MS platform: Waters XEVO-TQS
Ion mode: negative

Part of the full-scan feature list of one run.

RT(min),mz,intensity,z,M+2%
2.07,157.957,1.9e6,-,-
2.07,216.424,1.5e6,-,-
2.11,332.837,8.1e6,-,-
2.11,332.773,5.3e6,-,-
2.11,232.177,5.0e6,-,-
2.11,236.211,3.6e6,-,-
2.11,336.615,2.2e6,-,-
2.11,238.964,2.2e6,-,-
2.11,257.855,2.0e6,-,-
2.11,253.885,1.7e6,-,-
2.14,234.226,8.2e6,-,-
2.14,330.084,3.0e6,-,-
2.14,253.821,2.1e6,-,-
2.14,334.118,1.8e6,-,-
2.14,214.887,1.7e6,-,-
2.14,257.278,1.6e6,-,-
2.14,190.040,1.6e6,-,-
2.18,230.256,7.0e6,-,-
2.18,332.133,3.6e6,-,-
2.18,223.340,2.3e6,-,-
2.18,221.675,2.0e6,-,-
2.18,253.500,2.0e6,-,-
2.18,238.452,1.9e6,-,-
2.18,112.808,1.7e6,-,-
2.18,221.419,1.5e6,-,-
2.18,325.025,1.4e6,-,-
2.21,230.320,1.1e7,-,-
2.21,236.915,8.6e6,-,-
2.21,330.596,8.2e6,-,-
2.21,334.886,8.0e6,-,-
2.21,330.660,6.3e6,-,-
2.21,330.276,5.9e6,-,-
2.21,334.758,5.4e6,-,-
2.21,333.157,4.3e6,-,-
2.21,212.710,2.4e6,-,-
2.21,336.807,2.3e6,-,-
2.21,156.100,2.3e6,-,-
2.21,160.070,1.9e6,-,-
2.21,182.612,1.9e6,-,-
2.21,233.906,1.8e6,-,-
2.21,226.093,1.6e6,-,-
2.21,276.809,1.3e6,-,-
2.24,235.250,1.1e7,-,-
2.24,332.325,7.8e6,-,-
2.24,233.329,6.9e6,-,-
2.24,332.453,6.7e6,-,-
2.24,334.246,5.9e6,-,-
2.24,330.724,5.7e6,-,-
2.24,169.164,5.7e6,-,-
2.24,332.261,5.5e6,-,-
2.24,168.972,5.0e6,-,-
2.24,332.197,4.4e6,-,-
2.24,334.950,4.3e6,-,-
2.24,255.742,4.0e6,-,-
2.24,328.355,3.9e6,-,-
2.24,256.126,3.4e6,-,-
2.24,335.014,3.2e6,-,-
2.24,328.931,2.9e6,-,-
2.24,183.188,2.8e6,-,-
2.24,328.227,2.8e6,-,-
2.24,255.934,2.8e6,-,-
2.24,336.423,2.7e6,-,-
2.24,256.062,2.7e6,-,-
2.24,61.829,2.5e6,-,-
2.24,256.190,2.4e6,-,-
2.24,328.291,2.4e6,-,-
2.24,231.408,2.4e6,-,-
2.24,61.893,2.3e6,-,-
2.24,221.483,2.3e6,-,-
2.24,61.957,2.3e6,-,-
2.24,155.459,2.2e6,-,-
2.24,238.900,2.2e6,-,-
2.24,158.085,2.2e6,-,-
2.24,225.773,2.1e6,-,-
2.24,254.077,2.1e6,-,-
2.24,253.692,2.0e6,-,-
2.24,203.360,1.9e6,-,-
2.24,61.573,1.9e6,-,-
2.24,328.163,1.6e6,-,-
2.28,136.504,8.0e6,-,-
2.28,237.043,7.7e6,-,-
2.28,235.314,7.5e6,-,-
2.28,231.280,5.9e6,-,-
2.28,334.310,5.2e6,-,-
2.28,136.247,5.0e6,-,-
2.28,334.374,4.8e6,-,-
2.28,169.228,4.5e6,-,-
2.28,328.675,3.4e6,-,-
2.28,221.867,3.3e6,-,-
2.28,61.701,2.7e6,-,-
2.28,336.487,2.6e6,-,-
2.28,223.404,2.6e6,-,-
2.28,182.932,2.4e6,-,-
2.28,336.551,2.4e6,-,-
2.28,333.221,2.3e6,-,-
2.28,132.213,1.9e6,-,-
2.28,180.947,1.8e6,-,-
2.28,61.445,1.8e6,-,-
2.28,225.197,1.7e6,-,-
2.28,322.272,1.2e6,-,-
2.28,158.854,1.2e6,-,-
2.31,236.659,9.4e6,-,-
2.31,236.467,9.3e6,-,-
2.31,237.107,8.8e6,-,-
2.31,332.709,6.2e6,-,-
2.31,137.208,6.0e6,-,-
2.31,58.370,5.4e6,-,-
2.31,236.275,5.3e6,-,-
2.31,333.093,4.6e6,-,-
2.31,514.228,4.3e6,-,-
2.31,169.356,3.4e6,-,-
2.31,133.365,3.4e6,-,-
2.31,237.300,3.3e6,-,-
2.31,156.932,3.1e6,-,-
2.31,137.336,3.0e6,-,-
2.31,238.772,2.8e6,-,-
2.31,182.868,2.8e6,-,-
2.31,212.774,2.6e6,-,-
2.31,183.252,2.3e6,-,-
2.31,61.509,2.3e6,-,-
2.31,157.189,2.0e6,-,-
2.31,337.063,1.9e6,-,-
2.31,257.342,1.9e6,-,-
2.31,189.848,1.8e6,-,-
2.31,212.646,1.7e6,-,-
2.31,159.878,1.6e6,-,-
2.31,189.464,1.6e6,-,-
2.31,214.823,1.5e6,-,-
2.34,236.979,8.9e6,-,-
2.34,135.287,8.0e6,-,-
2.34,136.375,7.6e6,-,-
2.34,133.301,6.2e6,-,-
2.34,514.356,6.1e6,-,-
2.34,330.340,5.6e6,-,-
2.34,135.351,5.4e6,-,-
2.34,514.676,5.4e6,-,-
2.34,168.780,4.9e6,-,-
2.34,514.100,4.8e6,-,-
2.34,514.484,4.8e6,-,-
2.34,514.420,4.8e6,-,-
2.34,514.164,4.4e6,-,-
2.34,514.036,4.3e6,-,-
2.34,514.612,4.2e6,-,-
2.34,514.804,4.1e6,-,-
2.34,137.272,3.7e6,-,-
2.34,169.292,3.7e6,-,-
2.34,58.306,3.6e6,-,-
2.34,513.972,3.6e6,-,-
2.34,224.044,3.5e6,-,-
2.34,513.907,3.4e6,-,-
2.34,329.059,3.2e6,-,-
2.34,331.108,3.1e6,-,-
2.34,324.961,3.0e6,-,-
2.34,514.996,2.9e6,-,-
2.34,140.730,2.9e6,-,-
2.34,183.060,2.8e6,-,-
2.34,156.612,2.7e6,-,-
2.34,61.765,2.5e6,-,-
2.34,238.516,2.5e6,-,-
2.34,238.644,2.4e6,-,-
2.34,212.838,2.3e6,-,-
2.34,187.671,2.3e6,-,-
2.34,156.676,2.2e6,-,-
2.34,182.804,2.2e6,-,-
2.34,225.325,1.9e6,-,-
2.34,157.829,1.9e6,-,-
2.34,183.316,1.8e6,-,-
2.34,238.964,1.7e6,-,-
2.34,112.744,1.6e6,-,-
2.34,213.094,1.5e6,-,-
2.34,180.755,1.3e6,-,-
2.38,334.694,4.7e6,-,-
2.38,182.996,3.7e6,-,-
2.38,169.420,3.0e6,-,-
2.38,202.592,2.8e6,-,-
2.38,183.124,2.7e6,-,-
2.38,257.663,2.1e6,-,-
2.38,257.406,2.1e6,-,-
2.38,212.966,1.8e6,-,-
2.38,159.302,1.6e6,-,-
2.41,236.339,6.7e6,-,-
2.41,330.148,3.0e6,-,-
2.41,238.836,2.4e6,-,-
2.41,225.965,2.0e6,-,-
2.45,236.403,7.6e6,-,-
2.45,202.656,3.3e6,-,-
2.45,156.996,1.9e6,-,-
2.48,236.595,8.2e6,-,-
2.48,189.144,2.4e6,-,-
2.48,226.029,2.0e6,-,-
2.48,224.877,1.6e6,-,-
2.51,225.709,2.5e6,-,-
2.51,238.388,2.2e6,-,-
2.51,278.858,1.4e6,-,-
2.55,254.973,2.0e6,-,-
2.55,255.101,1.9e6,-,-
2.55,226.157,1.7e6,-,-
2.55,230.128,1.6e6,-,-
2.55,221.355,1.6e6,-,-
2.55,178.834,1.3e6,-,-
2.58,182.676,3.6e6,-,-
2.58,221.547,3.1e6,-,-
2.58,253.628,3.0e6,-,-
2.58,141.050,2.0e6,-,-
2.58,256.254,1.5e6,-,-
2.62,157.637,3.2e6,-,-
2.62,61.829,2.9e6,-,-
2.62,232.113,2.4e6,-,-
2.62,62.149,2.4e6,-,-
2.62,331.236,2.3e6,-,-
2.62,62.085,2.2e6,-,-
2.62,157.253,2.2e6,-,-
2.62,159.686,2.2e6,-,-
2.62,155.395,2.0e6,-,-
2.62,326.498,1.9e6,-,-
2.62,283.084,1.9e6,-,-
2.65,58.434,1.1e7,-,-
2.65,62.021,4.5e6,-,-
2.65,133.365,4.0e6,-,-
2.65,231.344,3.1e6,-,-
2.65,222.059,2.7e6,-,-
2.65,157.381,2.4e6,-,-
2.65,221.995,2.2e6,-,-
2.65,189.016,1.8e6,-,-
2.65,232.049,1.6e6,-,-
2.65,224.556,1.6e6,-,-
2.65,158.597,1.2e6,-,-
2.68,132.277,5.8e6,-,-
2.68,59.395,5.7e6,-,-
2.68,58.370,5.0e6,-,-
2.68,222.123,3.0e6,-,-
2.68,157.445,2.6e6,-,-
2.68,61.893,2.6e6,-,-
2.68,225.517,2.5e6,-,-
2.68,257.599,2.4e6,-,-
2.68,221.931,2.3e6,-,-
2.68,238.452,2.1e6,-,-
2.68,324.705,2.1e6,-,-
2.68,61.637,1.9e6,-,-
2.68,189.848,1.8e6,-,-
2.68,322.784,1.5e6,-,-
2.68,141.178,1.3e6,-,-
2.72,235.250,1.1e7,-,-
2.72,133.301,6.7e6,-,-
2.72,233.393,3.3e6,-,-
2.72,235.378,3.0e6,-,-
2.72,213.222,2.4e6,-,-
2.72,328.675,2.4e6,-,-
2.72,233.457,2.2e6,-,-
2.72,137.336,2.1e6,-,-
2.72,223.276,1.9e6,-,-
2.72,61.573,1.9e6,-,-
2.72,59.523,1.7e6,-,-
2.72,212.582,1.4e6,-,-
2.72,324.385,1.4e6,-,-
2.72,159.430,1.1e6,-,-
2.75,212.902,2.9e6,-,-
2.75,253.885,2.3e6,-,-
2.75,257.983,2.2e6,-,-
2.75,217.512,2.1e6,-,-
2.75,140.922,1.8e6,-,-
2.75,257.471,1.7e6,-,-
2.75,254.141,1.6e6,-,-
2.75,178.514,1.6e6,-,-
2.75,188.760,1.5e6,-,-
2.75,138.937,1.4e6,-,-
2.75,216.424,1.2e6,-,-
2.79,257.342,1.7e6,-,-
2.79,253.821,1.7e6,-,-
2.82,221.739,2.5e6,-,-
2.82,253.436,2.1e6,-,-
2.82,226.029,1.8e6,-,-
2.82,224.813,1.6e6,-,-
2.89,253.500,1.7e6,-,-
2.89,188.824,1.7e6,-,-
2.89,189.080,1.1e6,-,-
2.92,253.372,1.7e6,-,-
2.92,254.845,1.7e6,-,-
2.92,224.300,1.7e6,-,-
2.92,189.976,1.6e6,-,-
2.92,226.221,1.0e6,-,-
2.96,58.370,6.8e6,-,-
2.96,62.085,4.1e6,-,-
2.96,203.104,3.4e6,-,-
2.96,157.573,2.3e6,-,-
2.96,213.094,2.1e6,-,-
2.96,257.727,2.1e6,-,-
2.96,113.000,2.1e6,-,-
2.96,278.858,2.1e6,-,-
2.96,178.578,1.9e6,-,-
2.96,178.642,1.9e6,-,-
2.96,324.385,1.7e6,-,-
2.96,337.063,1.6e6,-,-
2.96,328.483,1.6e6,-,-
2.96,212.710,1.5e6,-,-
2.96,322.400,1.4e6,-,-
2.96,180.883,1.4e6,-,-
2.96,188.632,1.4e6,-,-
2.99,58.434,9.0e6,-,-
2.99,169.036,4.0e6,-,-
2.99,255.870,4.0e6,-,-
2.99,134.262,3.9e6,-,-
2.99,202.720,2.7e6,-,-
2.99,62.213,2.5e6,-,-
2.99,134.198,2.4e6,-,-
2.99,157.189,2.4e6,-,-
2.99,328.419,2.1e6,-,-
2.99,137.336,2.0e6,-,-
2.99,156.804,1.9e6,-,-
2.99,178.770,1.7e6,-,-
2.99,224.620,1.6e6,-,-
2.99,226.413,1.6e6,-,-
2.99,322.528,1.5e6,-,-
2.99,159.942,1.4e6,-,-
2.99,189.336,1.3e6,-,-
2.99,322.272,1.0e6,-,-
3.02,136.824,9.2e6,-,-
3.02,133.301,8.1e6,-,-
3.02,136.311,5.8e6,-,-
3.02,136.183,4.3e6,-,-
3.02,137.272,3.9e6,-,-
3.02,255.101,2.9e6,-,-
3.02,226.093,2.6e6,-,-
3.02,141.307,2.5e6,-,-
3.02,253.757,2.0e6,-,-
3.02,160.006,1.8e6,-,-
3.02,61.701,1.8e6,-,-
3.02,328.803,1.6e6,-,-
3.02,322.720,1.6e6,-,-
3.02,213.030,1.6e6,-,-
3.02,157.317,1.6e6,-,-
3.02,159.878,1.4e6,-,-
3.02,238.324,1.4e6,-,-
3.02,254.909,1.3e6,-,-
3.02,253.564,1.3e6,-,-
3.02,182.804,1.2e6,-,-
3.06,133.237,1.1e7,-,-
3.06,235.250,8.3e6,-,-
3.06,135.287,7.9e6,-,-
3.06,135.351,5.3e6,-,-
3.06,157.765,3.5e6,-,-
3.06,61.637,3.4e6,-,-
3.06,157.957,3.0e6,-,-
3.06,135.415,2.9e6,-,-
3.06,158.149,2.7e6,-,-
3.06,224.172,2.5e6,-,-
3.06,58.242,2.4e6,-,-
3.06,157.125,2.3e6,-,-
3.06,233.906,1.9e6,-,-
3.06,224.364,1.8e6,-,-
3.06,238.964,1.7e6,-,-
3.06,179.026,1.6e6,-,-
3.06,159.686,1.6e6,-,-
3.06,188.888,1.4e6,-,-
3.06,112.680,1.2e6,-,-
3.09,137.144,7.3e6,-,-
3.09,225.645,3.0e6,-,-
3.09,157.509,2.9e6,-,-
3.09,181.203,2.6e6,-,-
3.09,238.708,2.6e6,-,-
3.09,183.188,2.0e6,-,-
3.09,178.898,1.8e6,-,-
3.09,180.691,1.7e6,-,-
3.09,225.133,1.7e6,-,-
3.09,224.684,1.6e6,-,-
3.09,158.726,1.2e6,-,-
3.13,203.232,2.8e6,-,-
3.13,225.069,2.7e6,-,-
3.13,239.028,2.1e6,-,-
3.13,258.047,1.9e6,-,-
3.13,278.730,1.7e6,-,-
3.13,222.187,1.6e6,-,-
3.13,61.509,1.4e6,-,-
3.13,140.666,1.2e6,-,-
3.16,158.213,2.0e6,-,-
3.16,276.809,1.8e6,-,-
3.16,324.833,1.4e6,-,-
3.19,254.973,1.8e6,-,-
3.19,178.834,1.6e6,-,-
3.19,219.113,1.1e6,-,-
3.19,187.863,1.0e6,-,-
3.23,202.848,3.8e6,-,-
3.23,159.622,1.6e6,-,-
3.26,188.055,1.6e6,-,-
3.26,253.885,1.4e6,-,-
3.30,241.910,2.1e6,-,-
3.30,242.422,2.0e6,-,-
3.30,188.952,1.6e6,-,-
3.30,140.922,1.5e6,-,-
3.30,226.029,1.5e6,-,-
3.30,180.819,1.3e6,-,-
3.33,332.709,4.6e6,-,-
3.33,223.340,2.0e6,-,-
3.33,330.916,1.9e6,-,-
3.33,330.212,1.7e6,-,-
3.33,336.487,1.7e6,-,-
3.33,189.912,1.5e6,-,-
3.36,58.434,8.9e6,-,-
3.36,233.329,5.8e6,-,-
3.36,223.788,4.8e6,-,-
